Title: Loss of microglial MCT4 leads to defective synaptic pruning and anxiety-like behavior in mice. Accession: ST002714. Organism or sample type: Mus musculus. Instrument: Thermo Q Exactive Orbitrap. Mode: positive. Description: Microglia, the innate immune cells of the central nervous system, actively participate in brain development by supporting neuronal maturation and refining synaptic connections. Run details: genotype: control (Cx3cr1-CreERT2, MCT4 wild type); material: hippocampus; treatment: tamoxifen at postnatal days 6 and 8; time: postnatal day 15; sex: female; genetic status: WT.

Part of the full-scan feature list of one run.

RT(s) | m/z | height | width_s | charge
89 | 133.927 | 3.5e4 | 3 | -
89 | 124.087 | 3.3e4 | 8 | -
89 | 169.998 | 2.9e4 | 2 | -
89 | 72.937 | 2.5e5 | 57 | -
89 | 140.951 | 4.1e4 | 7 | -
90 | 111.023 | 1.0e5 | 5 | -
90 | 133.975 | 9.7e4 | 5 | -
90 | 190.979 | 3.9e4 | 9 | -
90 | 170.563 | 3.5e4 | 1 | -
90 | 155.070 | 3.2e4 | 2 | -
90 | 119.957 | 2.6e4 | 3 | -
91 | 189.477 | 3.9e4 | 2 | -
91 | 204.967 | 3.9e4 | 10 | -
91 | 184.485 | 3.3e4 | 3 | -
91 | 405.010 | 3.3e4 | 3 | -
91 | 106.992 | 3.2e4 | 4 | -
91 | 98.071 | 3.0e4 | 2 | -
91 | 126.028 | 2.8e4 | 2 | -
91 | 99.512 | 7.4e5 | 53 | -
91 | 78.500 | 4.3e4 | 2 | -
91 | 235.031 | 4.1e4 | 9 | -
91 | 241.216 | 3.9e4 | 7 | -
91 | 126.537 | 3.3e4 | 2 | -
91 | 133.979 | 3.1e4 | 8 | -
91 | 186.956 | 4.2e5 | 43 | -
91 | 132.975 | 1.6e5 | 39 | -
91 | 214.004 | 5.5e4 | 13 | -
91 | 129.959 | 3.9e4 | 6 | -
91 | 104.532 | 3.9e4 | 5 | -
91 | 197.993 | 3.9e4 | 12 | -
91 | 120.015 | 3.6e4 | 4 | -
91 | 100.039 | 3.1e4 | 4 | -
91 | 111.055 | 3.0e4 | 2 | -
91 | 242.525 | 3.0e4 | 3 | -
92 | 68.993 | 3.7e5 | 16 | -
92 | 110.017 | 2.4e5 | 9 | -
92 | 157.974 | 2.3e5 | 29 | -
92 | 154.985 | 2.2e5 | 5 | -
92 | 112.967 | 2.0e5 | 55 | -
92 | 113.960 | 1.9e5 | 14 | -
